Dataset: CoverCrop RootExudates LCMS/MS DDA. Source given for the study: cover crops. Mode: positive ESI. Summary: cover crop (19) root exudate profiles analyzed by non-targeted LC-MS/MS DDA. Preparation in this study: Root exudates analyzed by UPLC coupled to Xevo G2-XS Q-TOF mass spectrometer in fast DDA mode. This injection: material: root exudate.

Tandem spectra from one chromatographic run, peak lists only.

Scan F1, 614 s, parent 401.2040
MZ | Height
--- | ---
264.181 | 1.000
281.196 | 0.773
119.086 | 0.753
95.089 | 0.629
81.073 | 0.625
79.059 | 0.546
319.305 | 0.474
354.268 | 0.474
199.144 | 0.453
345.194 | 0.402
232.194 | 0.371
69.072 | 0.322
84.057 | 0.319
107.089 | 0.319

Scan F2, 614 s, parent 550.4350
MZ | Height
--- | ---
386.342 | 1.000
387.347 | 0.229
222.224 | 0.168

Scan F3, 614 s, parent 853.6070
MZ | Height
--- | ---
853.609 | 1.000
689.483 | 0.389
690.505 | 0.134
690.475 | 0.068
548.473 | 0.050
810.571 | 0.026
835.617 | 0.026
836.432 | 0.026
712.585 | 0.024
476.332 | 0.019
614.090 | 0.019
761.444 | 0.019

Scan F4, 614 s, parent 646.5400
MZ | Height
--- | ---
482.437 | 1.000
483.441 | 0.138
434.168 | 0.058
482.388 | 0.055
385.425 | 0.053
139.073 | 0.050
548.458 | 0.044
243.256 | 0.043

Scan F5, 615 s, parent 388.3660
MZ | Height
--- | ---
296.333 | 1.000
91.054 | 0.402
297.338 | 0.158

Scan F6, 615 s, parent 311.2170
MZ | Height
--- | ---
163.150 | 1.000
123.120 | 0.917
267.028 | 0.762
191.182 | 0.678
251.093 | 0.580
149.131 | 0.531
175.159 | 0.483
109.104 | 0.437
95.085 | 0.427
177.169 | 0.427
294.221 | 0.389
279.135 | 0.378
189.047 | 0.350
124.119 | 0.336

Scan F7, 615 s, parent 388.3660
MZ | Height
--- | ---
296.332 | 1.000
91.053 | 0.359
91.060 | 0.207
297.340 | 0.202

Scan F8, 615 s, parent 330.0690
MZ | Height
--- | ---
167.994 | 1.000
145.099 | 0.294
105.071 | 0.203
95.049 | 0.167
145.107 | 0.152
91.055 | 0.140
93.070 | 0.118
121.103 | 0.103
117.072 | 0.103
107.086 | 0.099
163.118 | 0.093
130.079 | 0.092
168.997 | 0.066
163.108 | 0.064

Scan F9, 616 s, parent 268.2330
MZ | Height
--- | ---
186.187 | 1.000
88.077 | 0.061
254.180 | 0.059
187.199 | 0.047
145.110 | 0.046
184.114 | 0.046
102.089 | 0.046

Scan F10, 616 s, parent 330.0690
MZ | Height
--- | ---
167.995 | 1.000
145.102 | 0.390
95.049 | 0.193
93.071 | 0.192
105.071 | 0.185
107.086 | 0.107
121.102 | 0.100
163.112 | 0.092
91.055 | 0.089
117.070 | 0.073
130.078 | 0.065
119.088 | 0.064
95.055 | 0.056
168.995 | 0.043

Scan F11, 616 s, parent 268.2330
MZ | Height
--- | ---
186.188 | 1.000
102.098 | 0.149
187.196 | 0.102
254.172 | 0.084
227.142 | 0.080
187.186 | 0.071
171.102 | 0.065
116.114 | 0.056
252.098 | 0.049
253.101 | 0.047
184.109 | 0.045

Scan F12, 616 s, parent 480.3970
MZ | Height
--- | ---
316.301 | 1.000
317.303 | 0.165
95.087 | 0.102
107.088 | 0.081
149.136 | 0.081
121.102 | 0.071
147.118 | 0.067
135.119 | 0.057
109.101 | 0.056
123.120 | 0.054
81.069 | 0.044
189.167 | 0.044
133.103 | 0.041

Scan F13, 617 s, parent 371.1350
MZ | Height
--- | ---
331.207 | 1.000
323.279 | 0.477
300.243 | 0.453
210.116 | 0.367
354.240 | 0.367
311.130 | 0.320
331.181 | 0.305
337.104 | 0.289
354.359 | 0.289
330.159 | 0.274
95.088 | 0.266
354.206 | 0.266
237.076 | 0.250
241.200 | 0.250

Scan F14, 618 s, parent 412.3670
MZ | Height
--- | ---
371.164 | 1.000
372.167 | 0.251
108.081 | 0.134
283.171 | 0.083
96.081 | 0.075
339.232 | 0.068

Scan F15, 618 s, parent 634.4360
MZ | Height
--- | ---
291.229 | 1.000
617.424 | 0.806
247.207 | 0.671
177.112 | 0.592
133.084 | 0.564
89.066 | 0.467
618.443 | 0.323
131.074 | 0.308
133.096 | 0.303
494.419 | 0.296
292.245 | 0.257
165.098 | 0.221
491.273 | 0.208
335.254 | 0.205

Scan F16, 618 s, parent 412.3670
MZ | Height
--- | ---
371.164 | 1.000
372.167 | 0.214
108.081 | 0.149
283.168 | 0.100
339.237 | 0.096
96.079 | 0.064
96.088 | 0.056

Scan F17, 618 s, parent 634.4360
MZ | Height
--- | ---
133.086 | 1.000
291.233 | 0.772
617.422 | 0.214
335.250 | 0.197
495.422 | 0.187
634.434 | 0.153
177.114 | 0.151
131.071 | 0.148
492.300 | 0.148
292.232 | 0.143
352.302 | 0.143
247.201 | 0.140
165.087 | 0.138
553.059 | 0.138

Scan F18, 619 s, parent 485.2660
MZ | Height
--- | ---
242.901 | 1.000
157.101 | 0.464
320.034 | 0.453
220.980 | 0.443
157.113 | 0.423
149.128 | 0.371
407.688 | 0.361
404.181 | 0.340
189.046 | 0.330
284.305 | 0.320
356.098 | 0.309
417.302 | 0.309
455.294 | 0.299
385.293 | 0.289

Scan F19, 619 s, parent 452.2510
MZ | Height
--- | ---
371.164 | 1.000
379.226 | 0.085
407.214 | 0.066
407.233 | 0.044
407.266 | 0.042

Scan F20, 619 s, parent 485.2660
MZ | Height
--- | ---
167.110 | 1.000
404.225 | 0.905
256.256 | 0.865
445.293 | 0.608
438.135 | 0.554
441.241 | 0.540
232.869 | 0.514
323.151 | 0.514
231.133 | 0.473
403.317 | 0.446
406.055 | 0.446
373.680 | 0.405
269.147 | 0.392
329.214 | 0.392

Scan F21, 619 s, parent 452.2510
MZ | Height
--- | ---
371.164 | 1.000
407.258 | 0.157
407.223 | 0.090
379.236 | 0.071
435.252 | 0.050
246.123 | 0.041

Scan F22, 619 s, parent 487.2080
MZ | Height
--- | ---
365.148 | 1.000

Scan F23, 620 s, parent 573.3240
MZ | Height
--- | ---
363.204 | 1.000
390.223 | 0.755
365.175 | 0.744
523.761 | 0.700
500.316 | 0.556
408.330 | 0.522
362.376 | 0.500
151.153 | 0.489
222.139 | 0.478
182.094 | 0.455
380.168 | 0.433
432.276 | 0.422
210.174 | 0.378
397.070 | 0.378

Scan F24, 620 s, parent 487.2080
MZ | Height
--- | ---
365.148 | 1.000
319.117 | 0.044

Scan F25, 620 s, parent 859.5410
MZ | Height
--- | ---
859.544 | 1.000
840.453 | 0.066
833.121 | 0.023
431.414 | 0.022
799.451 | 0.016
647.272 | 0.014
834.312 | 0.013
562.473 | 0.012
789.809 | 0.012
794.368 | 0.011
827.452 | 0.011
584.314 | 0.010
836.377 | 0.010
845.832 | 0.010

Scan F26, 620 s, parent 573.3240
MZ | Height
--- | ---
247.122 | 1.000
93.070 | 0.765
109.111 | 0.662
453.318 | 0.662
289.144 | 0.632
441.662 | 0.603
389.284 | 0.515
445.223 | 0.515
451.103 | 0.515
539.288 | 0.500
133.085 | 0.485
364.281 | 0.456
298.186 | 0.441
371.095 | 0.441

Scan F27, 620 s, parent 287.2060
MZ | Height
--- | ---
81.073 | 1.000
273.151 | 0.835
272.139 | 0.806
273.162 | 0.707
161.126 | 0.707
105.080 | 0.496
260.194 | 0.496
270.142 | 0.483
138.064 | 0.471
189.123 | 0.471
287.203 | 0.459
97.101 | 0.446
173.095 | 0.421
191.089 | 0.409

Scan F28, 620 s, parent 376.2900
MZ | Height
--- | ---
335.160 | 1.000
249.068 | 0.677
287.919 | 0.494
376.294 | 0.424
120.090 | 0.280
336.163 | 0.280
336.219 | 0.262
289.220 | 0.226
159.080 | 0.219
168.067 | 0.207
175.109 | 0.201
231.106 | 0.189
148.100 | 0.165
269.180 | 0.165

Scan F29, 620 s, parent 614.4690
MZ | Height
--- | ---
450.375 | 1.000
451.379 | 0.284

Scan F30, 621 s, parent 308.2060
MZ | Height
--- | ---
259.240 | 1.000
203.184 | 0.919
95.087 | 0.913
308.207 | 0.863
265.190 | 0.670
265.173 | 0.635
197.105 | 0.566
184.886 | 0.525
279.198 | 0.524
123.081 | 0.505
264.173 | 0.505
112.972 | 0.495
210.129 | 0.495
149.131 | 0.485

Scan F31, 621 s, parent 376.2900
MZ | Height
--- | ---
335.146 | 1.000
109.072 | 0.958
105.072 | 0.764
331.234 | 0.764
336.228 | 0.750
336.336 | 0.667
319.310 | 0.500
95.083 | 0.444
284.179 | 0.389
204.034 | 0.375
220.173 | 0.361
123.081 | 0.347
269.163 | 0.347
336.155 | 0.347

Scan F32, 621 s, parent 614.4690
MZ | Height
--- | ---
450.375 | 1.000
451.372 | 0.140
451.391 | 0.112

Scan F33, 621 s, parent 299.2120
MZ | Height
--- | ---
109.100 | 1.000
123.119 | 0.967
95.086 | 0.953
137.135 | 0.953
109.108 | 0.868
244.190 | 0.711
105.040 | 0.630
217.173 | 0.579
97.106 | 0.535
159.119 | 0.506
83.086 | 0.472
151.148 | 0.469
230.200 | 0.447
81.065 | 0.432

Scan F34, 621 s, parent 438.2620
MZ | Height
--- | ---
255.177 | 1.000
392.302 | 0.511
263.141 | 0.489
296.330 | 0.489
283.172 | 0.467
315.191 | 0.456
378.414 | 0.456
379.423 | 0.456
397.188 | 0.413
296.339 | 0.369
356.366 | 0.369
181.074 | 0.359
187.000 | 0.359
357.159 | 0.359

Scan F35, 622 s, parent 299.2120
MZ | Height
--- | ---
97.102 | 1.000
137.134 | 0.952
95.086 | 0.904
109.100 | 0.875
123.119 | 0.721
69.068 | 0.708
176.108 | 0.702
79.057 | 0.683
77.009 | 0.654
107.086 | 0.635
230.150 | 0.635
116.065 | 0.625
100.080 | 0.596
132.089 | 0.587

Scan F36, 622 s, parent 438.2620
MZ | Height
--- | ---
296.337 | 1.000
356.349 | 0.535
105.071 | 0.455
239.184 | 0.455
398.216 | 0.446
318.153 | 0.437
396.332 | 0.393
419.238 | 0.366
251.095 | 0.339
261.121 | 0.303
397.193 | 0.303
121.071 | 0.277
150.071 | 0.268
304.184 | 0.268

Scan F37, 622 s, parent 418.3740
MZ | Height
--- | ---
254.285 | 1.000
255.289 | 0.128

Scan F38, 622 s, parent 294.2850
MZ | Height
--- | ---
212.239 | 1.000
133.066 | 0.155
105.074 | 0.144
213.241 | 0.143
279.101 | 0.061
97.105 | 0.058
79.060 | 0.058
134.075 | 0.045

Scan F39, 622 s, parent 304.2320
MZ | Height
--- | ---
117.075 | 1.000
219.113 | 0.844
265.026 | 0.812
178.078 | 0.781
260.151 | 0.766
246.137 | 0.687
181.107 | 0.656
161.132 | 0.625
205.095 | 0.609
147.083 | 0.594
260.132 | 0.562
133.114 | 0.547
246.987 | 0.547
123.123 | 0.516

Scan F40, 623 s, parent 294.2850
MZ | Height
--- | ---
212.240 | 1.000
133.065 | 0.165
134.076 | 0.129
69.068 | 0.127
105.069 | 0.122
93.036 | 0.110
165.036 | 0.100
224.143 | 0.098
223.132 | 0.096
105.077 | 0.093
135.080 | 0.090
254.291 | 0.084
113.058 | 0.081
198.121 | 0.079

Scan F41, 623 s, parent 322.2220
MZ | Height
--- | ---
293.215 | 1.000
179.093 | 0.871
230.198 | 0.871
235.258 | 0.857
306.158 | 0.819
304.204 | 0.680
137.102 | 0.672
249.179 | 0.672
265.190 | 0.672
306.143 | 0.631
95.085 | 0.614
119.090 | 0.586
251.049 | 0.557
175.155 | 0.543

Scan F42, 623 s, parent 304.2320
MZ | Height
--- | ---
192.090 | 1.000
122.066 | 0.530
191.083 | 0.483
247.139 | 0.436
236.246 | 0.376
227.179 | 0.315
287.177 | 0.289
222.147 | 0.282
264.129 | 0.275
207.173 | 0.255
275.173 | 0.255
222.082 | 0.235
208.129 | 0.215
223.111 | 0.201

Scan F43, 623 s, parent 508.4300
MZ | Height
--- | ---
344.331 | 1.000
467.283 | 0.625
467.303 | 0.473
468.292 | 0.293
468.261 | 0.233
385.116 | 0.213
303.154 | 0.179
344.349 | 0.175
345.337 | 0.155
261.122 | 0.104
303.178 | 0.094
255.093 | 0.092
351.221 | 0.092
417.268 | 0.090

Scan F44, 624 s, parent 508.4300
MZ | Height
--- | ---
467.293 | 1.000
344.333 | 0.219
303.166 | 0.154
468.325 | 0.141
468.303 | 0.120
385.122 | 0.092
346.360 | 0.066
117.098 | 0.058
426.378 | 0.054
346.199 | 0.049
280.266 | 0.047
303.191 | 0.042
446.244 | 0.041
345.339 | 0.040

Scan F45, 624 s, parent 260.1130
MZ | Height
--- | ---
245.122 | 1.000
246.128 | 0.261
246.136 | 0.104
231.115 | 0.088
105.075 | 0.086
260.112 | 0.071
205.101 | 0.070
232.125 | 0.069
204.092 | 0.067
230.107 | 0.062
258.140 | 0.057
118.924 | 0.047
217.098 | 0.047

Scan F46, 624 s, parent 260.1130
MZ | Height
--- | ---
245.121 | 1.000
260.110 | 0.077
217.093 | 0.076
68.057 | 0.060
246.135 | 0.056
232.121 | 0.048
245.091 | 0.042

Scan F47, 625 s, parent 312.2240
MZ | Height
--- | ---
296.160 | 1.000
225.076 | 0.783
239.087 | 0.687
211.058 | 0.375
226.082 | 0.294
253.104 | 0.280
240.093 | 0.246
267.117 | 0.235
212.081 | 0.208
239.101 | 0.201
294.224 | 0.164
150.129 | 0.152
294.241 | 0.128
295.204 | 0.128

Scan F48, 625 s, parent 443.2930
MZ | Height
--- | ---
443.299 | 1.000
280.304 | 0.333
415.348 | 0.135
83.090 | 0.120
253.121 | 0.118
403.221 | 0.102
385.299 | 0.090
294.204 | 0.087
403.208 | 0.073
115.057 | 0.071
261.123 | 0.071
225.156 | 0.069
127.043 | 0.068
107.082 | 0.066

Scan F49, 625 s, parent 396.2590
MZ | Height
--- | ---
227.100 | 1.000
82.950 | 0.636
185.140 | 0.613
240.166 | 0.613
356.208 | 0.500
255.868 | 0.488
268.197 | 0.443
309.193 | 0.397
267.211 | 0.375
280.132 | 0.363
298.046 | 0.341
142.096 | 0.329
205.113 | 0.329
326.950 | 0.318

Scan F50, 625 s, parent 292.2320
MZ | Height
--- | ---
235.138 | 1.000
249.156 | 0.779
262.158 | 0.719
250.157 | 0.611
121.100 | 0.591
109.103 | 0.503
97.108 | 0.493
278.136 | 0.473
111.043 | 0.463
236.154 | 0.463
240.137 | 0.453
131.093 | 0.434
222.116 | 0.404
252.103 | 0.384

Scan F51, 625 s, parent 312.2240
MZ | Height
--- | ---
296.161 | 1.000
225.075 | 0.480
253.106 | 0.389
211.063 | 0.270
239.092 | 0.266
312.225 | 0.216
240.099 | 0.199
267.121 | 0.190
225.085 | 0.183
294.221 | 0.140
209.144 | 0.125
198.129 | 0.120
95.082 | 0.118
163.151 | 0.116

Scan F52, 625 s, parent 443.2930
MZ | Height
--- | ---
443.293 | 1.000
280.303 | 0.572
280.314 | 0.481
315.737 | 0.438
135.046 | 0.346
426.313 | 0.334
210.229 | 0.317
153.055 | 0.300
185.091 | 0.282
227.186 | 0.259
398.320 | 0.259
289.263 | 0.254
403.217 | 0.248
385.181 | 0.236

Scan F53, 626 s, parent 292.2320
MZ | Height
--- | ---
210.187 | 1.000
235.133 | 0.672
249.162 | 0.636
107.087 | 0.578
107.095 | 0.471
263.174 | 0.451
145.098 | 0.400
95.050 | 0.387
260.126 | 0.373
277.185 | 0.360
123.119 | 0.353
73.016 | 0.307
95.088 | 0.300
133.100 | 0.300

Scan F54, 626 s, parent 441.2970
MZ | Height
--- | ---
288.752 | 1.000
282.245 | 0.721
338.269 | 0.289
194.193 | 0.241
289.251 | 0.221
338.279 | 0.136
256.187 | 0.104
383.290 | 0.096
282.280 | 0.094
303.764 | 0.084
162.129 | 0.079
237.090 | 0.079
109.101 | 0.071
97.107 | 0.070

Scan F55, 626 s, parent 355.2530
MZ | Height
--- | ---
254.875 | 1.000
315.230 | 0.652
230.115 | 0.562
99.085 | 0.473
161.144 | 0.438
191.083 | 0.375
255.871 | 0.373
145.105 | 0.366
245.124 | 0.348
158.022 | 0.330
256.876 | 0.321
272.878 | 0.304
157.068 | 0.295
169.107 | 0.295

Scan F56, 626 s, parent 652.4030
MZ | Height
--- | ---
511.401 | 1.000
512.404 | 0.167
199.136 | 0.111
255.157 | 0.089
333.178 | 0.065
138.067 | 0.052
327.268 | 0.042

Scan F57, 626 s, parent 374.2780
MZ | Height
--- | ---
145.101 | 1.000
333.222 | 0.870
147.119 | 0.400
133.095 | 0.394
93.070 | 0.374
91.060 | 0.359
95.087 | 0.349
93.076 | 0.333
91.054 | 0.267
301.232 | 0.262
334.228 | 0.256
131.087 | 0.253
81.072 | 0.236
159.118 | 0.233

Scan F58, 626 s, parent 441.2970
MZ | Height
--- | ---
288.755 | 1.000
289.252 | 0.322
282.243 | 0.280
264.234 | 0.195
338.266 | 0.108
289.266 | 0.105
256.192 | 0.084
383.293 | 0.077
289.754 | 0.075
339.280 | 0.075
248.217 | 0.066
182.153 | 0.052
401.207 | 0.050
282.278 | 0.048

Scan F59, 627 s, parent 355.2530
MZ | Height
--- | ---
315.238 | 1.000
314.243 | 0.860
174.146 | 0.573
169.108 | 0.544
254.877 | 0.414
121.101 | 0.393
255.876 | 0.393
105.069 | 0.336
256.218 | 0.336
277.169 | 0.336
281.112 | 0.328
315.208 | 0.319
341.161 | 0.319
254.865 | 0.311

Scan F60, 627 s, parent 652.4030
MZ | Height
--- | ---
511.402 | 1.000
512.402 | 0.291
255.168 | 0.056
437.205 | 0.054
652.403 | 0.045
571.973 | 0.043
634.399 | 0.041

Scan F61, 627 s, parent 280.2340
MZ | Height
--- | ---
95.087 | 1.000
109.103 | 0.939
81.070 | 0.776
133.104 | 0.508
202.049 | 0.492
119.087 | 0.416
107.086 | 0.400
83.086 | 0.353
123.123 | 0.338
147.117 | 0.328
161.133 | 0.313
201.047 | 0.279
202.058 | 0.266
91.059 | 0.253

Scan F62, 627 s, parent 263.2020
MZ | Height
--- | ---
207.107 | 1.000
95.086 | 0.851
234.144 | 0.584
67.058 | 0.412
221.128 | 0.402
81.074 | 0.343
236.154 | 0.302
249.159 | 0.291
121.105 | 0.290
207.117 | 0.273
192.095 | 0.268
235.136 | 0.238
179.086 | 0.237
219.115 | 0.210

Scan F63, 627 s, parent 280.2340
MZ | Height
--- | ---
95.086 | 1.000
81.071 | 0.794
109.102 | 0.725
93.071 | 0.616
133.103 | 0.555
95.091 | 0.522
107.085 | 0.451
147.119 | 0.426
83.086 | 0.422
67.054 | 0.388
119.084 | 0.359
202.054 | 0.345
105.071 | 0.336
97.102 | 0.319

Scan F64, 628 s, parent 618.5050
MZ | Height
--- | ---
454.407 | 1.000
455.410 | 0.221

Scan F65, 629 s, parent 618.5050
MZ | Height
--- | ---
454.407 | 1.000
455.410 | 0.260

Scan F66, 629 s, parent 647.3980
MZ | Height
--- | ---
484.414 | 1.000
465.435 | 0.504
474.258 | 0.467
530.020 | 0.402
422.723 | 0.383
484.450 | 0.364
435.221 | 0.346
448.156 | 0.346
531.249 | 0.346
493.295 | 0.327
179.106 | 0.308
515.145 | 0.308
629.460 | 0.308
376.318 | 0.290

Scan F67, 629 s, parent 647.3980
MZ | Height
--- | ---
335.146 | 1.000
484.395 | 0.941
566.885 | 0.750
584.346 | 0.735
349.083 | 0.691
389.327 | 0.647
629.439 | 0.603
219.128 | 0.559
532.196 | 0.559
614.329 | 0.515
339.242 | 0.485
539.325 | 0.485
167.083 | 0.441
199.109 | 0.441

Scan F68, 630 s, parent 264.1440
MZ | Height
--- | ---
207.106 | 1.000
235.134 | 0.215
208.118 | 0.161
221.124 | 0.136
249.156 | 0.104
236.145 | 0.099
222.136 | 0.094
206.107 | 0.079
209.109 | 0.078
181.101 | 0.065
234.129 | 0.065
195.123 | 0.062
93.076 | 0.056
81.070 | 0.054

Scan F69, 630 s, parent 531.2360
MZ | Height
--- | ---
368.346 | 1.000
411.324 | 0.622
100.117 | 0.548
490.320 | 0.439
515.261 | 0.365
368.325 | 0.289
448.202 | 0.217
191.188 | 0.211
431.899 | 0.211
432.180 | 0.211
462.223 | 0.205
240.127 | 0.177
332.203 | 0.160
368.208 | 0.160

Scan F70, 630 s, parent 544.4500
MZ | Height
--- | ---
380.353 | 1.000
381.355 | 0.226
380.372 | 0.159
381.367 | 0.079

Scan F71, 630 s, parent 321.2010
MZ | Height
--- | ---
280.104 | 1.000
236.147 | 0.790
247.155 | 0.690
271.252 | 0.640
146.108 | 0.580
164.882 | 0.560
304.204 | 0.510
91.062 | 0.480
161.115 | 0.420
242.176 | 0.400
281.196 | 0.370
183.089 | 0.360
94.040 | 0.350
171.115 | 0.340

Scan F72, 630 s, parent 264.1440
MZ | Height
--- | ---
207.108 | 1.000
235.141 | 0.538
208.110 | 0.293
235.128 | 0.263
222.127 | 0.238
221.111 | 0.231
220.121 | 0.225
236.149 | 0.225
194.112 | 0.217
221.127 | 0.213
209.120 | 0.207
234.124 | 0.173
208.119 | 0.173
159.089 | 0.152

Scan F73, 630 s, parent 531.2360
MZ | Height
--- | ---
150.098 | 1.000
309.266 | 0.943
319.173 | 0.943
194.094 | 0.887
368.339 | 0.885
134.101 | 0.868
491.315 | 0.868
159.095 | 0.849
313.255 | 0.830
379.842 | 0.830
491.286 | 0.830
420.662 | 0.793
289.269 | 0.680
290.199 | 0.680

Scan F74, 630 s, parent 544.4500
MZ | Height
--- | ---
380.354 | 1.000
381.351 | 0.198
544.453 | 0.073
464.249 | 0.041

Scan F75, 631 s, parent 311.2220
MZ | Height
--- | ---
95.086 | 1.000
198.134 | 0.716
123.118 | 0.691
93.071 | 0.562
177.164 | 0.428
109.101 | 0.393
166.172 | 0.393
149.137 | 0.373
261.256 | 0.328
185.120 | 0.318
191.180 | 0.303
296.157 | 0.293
240.180 | 0.283
163.160 | 0.259

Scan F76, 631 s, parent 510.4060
MZ | Height
--- | ---
346.311 | 1.000
240.269 | 0.673
347.314 | 0.179
241.275 | 0.048

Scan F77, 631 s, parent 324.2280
MZ | Height
--- | ---
308.161 | 1.000
265.108 | 0.248
279.122 | 0.176
293.136 | 0.096
169.103 | 0.080
223.070 | 0.065
309.178 | 0.065
211.064 | 0.063
212.064 | 0.060
225.155 | 0.060
150.139 | 0.059
283.194 | 0.057
226.090 | 0.051
310.145 | 0.051

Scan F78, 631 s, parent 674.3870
MZ | Height
--- | ---
674.396 | 1.000
631.356 | 0.735
533.381 | 0.521
534.386 | 0.124
533.412 | 0.115
631.225 | 0.069
466.285 | 0.055
632.349 | 0.051
552.401 | 0.044
632.367 | 0.043
533.339 | 0.042
506.187 | 0.033
551.397 | 0.033
423.206 | 0.031

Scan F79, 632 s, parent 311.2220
MZ | Height
--- | ---
123.122 | 1.000
95.084 | 0.952
109.107 | 0.906
240.190 | 0.875
196.897 | 0.750
95.089 | 0.740
97.102 | 0.719
137.131 | 0.698
225.074 | 0.698
177.165 | 0.687
124.125 | 0.677
81.068 | 0.614
135.115 | 0.579
107.090 | 0.541

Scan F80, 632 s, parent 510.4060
MZ | Height
--- | ---
346.311 | 1.000
240.269 | 0.765
347.313 | 0.176
241.272 | 0.061

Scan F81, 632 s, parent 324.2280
MZ | Height
--- | ---
308.170 | 1.000
308.156 | 0.598
293.140 | 0.475
265.103 | 0.441
279.128 | 0.397
225.075 | 0.263
306.231 | 0.211
324.227 | 0.210
265.112 | 0.194
226.077 | 0.166
169.105 | 0.139
239.103 | 0.133
212.074 | 0.132
119.090 | 0.122

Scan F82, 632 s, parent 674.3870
MZ | Height
--- | ---
631.353 | 1.000
533.390 | 0.809
674.387 | 0.634
631.370 | 0.370
533.407 | 0.267
632.349 | 0.164
534.378 | 0.151
632.373 | 0.145
423.218 | 0.131
549.168 | 0.128
492.210 | 0.070
447.188 | 0.067
532.693 | 0.059
277.156 | 0.056

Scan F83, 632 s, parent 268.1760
MZ | Height
--- | ---
182.097 | 1.000
196.112 | 0.434
130.065 | 0.159
182.107 | 0.158
170.097 | 0.150
183.109 | 0.132
168.088 | 0.128
183.099 | 0.110
197.112 | 0.089
197.122 | 0.081
167.075 | 0.079
210.123 | 0.072
156.085 | 0.072
180.094 | 0.069

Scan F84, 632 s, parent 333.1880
MZ | Height
--- | ---
292.260 | 1.000
292.276 | 0.458
227.184 | 0.267
316.126 | 0.229
170.069 | 0.205
175.148 | 0.196
263.105 | 0.196
242.093 | 0.191
217.113 | 0.186
265.156 | 0.181
159.988 | 0.172
133.087 | 0.162
179.094 | 0.162
231.123 | 0.162

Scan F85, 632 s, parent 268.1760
MZ | Height
--- | ---
182.096 | 1.000
196.111 | 0.298
183.103 | 0.267
196.120 | 0.177
130.066 | 0.169
197.119 | 0.124
168.078 | 0.113
170.097 | 0.084
210.129 | 0.082
131.076 | 0.078
180.082 | 0.069
117.063 | 0.056
156.086 | 0.054
198.131 | 0.053

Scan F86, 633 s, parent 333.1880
MZ | Height
--- | ---
185.137 | 1.000
273.179 | 0.686
283.249 | 0.632
107.089 | 0.619
282.150 | 0.571
292.255 | 0.554
278.162 | 0.467
219.189 | 0.419
95.083 | 0.400
217.107 | 0.391
177.076 | 0.362
287.096 | 0.362
225.125 | 0.295
169.059 | 0.286

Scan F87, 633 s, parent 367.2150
MZ | Height
--- | ---
327.238 | 1.000
326.257 | 0.988
326.246 | 0.807
279.192 | 0.567
350.249 | 0.437
210.089 | 0.430
349.210 | 0.375
100.112 | 0.328
156.984 | 0.315
156.976 | 0.313
325.203 | 0.287
145.098 | 0.266
265.191 | 0.259
317.224 | 0.246

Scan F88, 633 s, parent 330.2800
MZ | Height
--- | ---
176.978 | 1.000
286.266 | 0.807
187.056 | 0.790
177.074 | 0.726
261.012 | 0.694
311.947 | 0.645
188.070 | 0.613
296.147 | 0.516
174.132 | 0.500
272.152 | 0.500
147.039 | 0.484
164.076 | 0.484
184.048 | 0.468
290.170 | 0.452

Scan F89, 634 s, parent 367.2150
MZ | Height
--- | ---
326.243 | 1.000
350.260 | 0.503
327.237 | 0.433
177.054 | 0.421
187.112 | 0.392
97.108 | 0.310
209.115 | 0.263
327.221 | 0.260
126.999 | 0.240
142.124 | 0.240
289.142 | 0.222
350.247 | 0.202
261.186 | 0.199
139.004 | 0.193

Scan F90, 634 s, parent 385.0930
MZ | Height
--- | ---
345.227 | 1.000
207.018 | 0.129
345.198 | 0.126
367.164 | 0.126
223.073 | 0.123
130.041 | 0.119
344.205 | 0.119
157.104 | 0.113
83.087 | 0.110
287.245 | 0.106
298.268 | 0.106
307.189 | 0.106
321.212 | 0.106
250.139 | 0.103

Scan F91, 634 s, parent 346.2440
MZ | Height
--- | ---
90.092 | 1.000
346.248 | 0.458
305.242 | 0.163
305.258 | 0.147
297.161 | 0.107
71.054 | 0.104
137.141 | 0.104
133.099 | 0.094
109.102 | 0.090
318.110 | 0.090
178.086 | 0.088
236.200 | 0.088
69.075 | 0.080
123.118 | 0.080
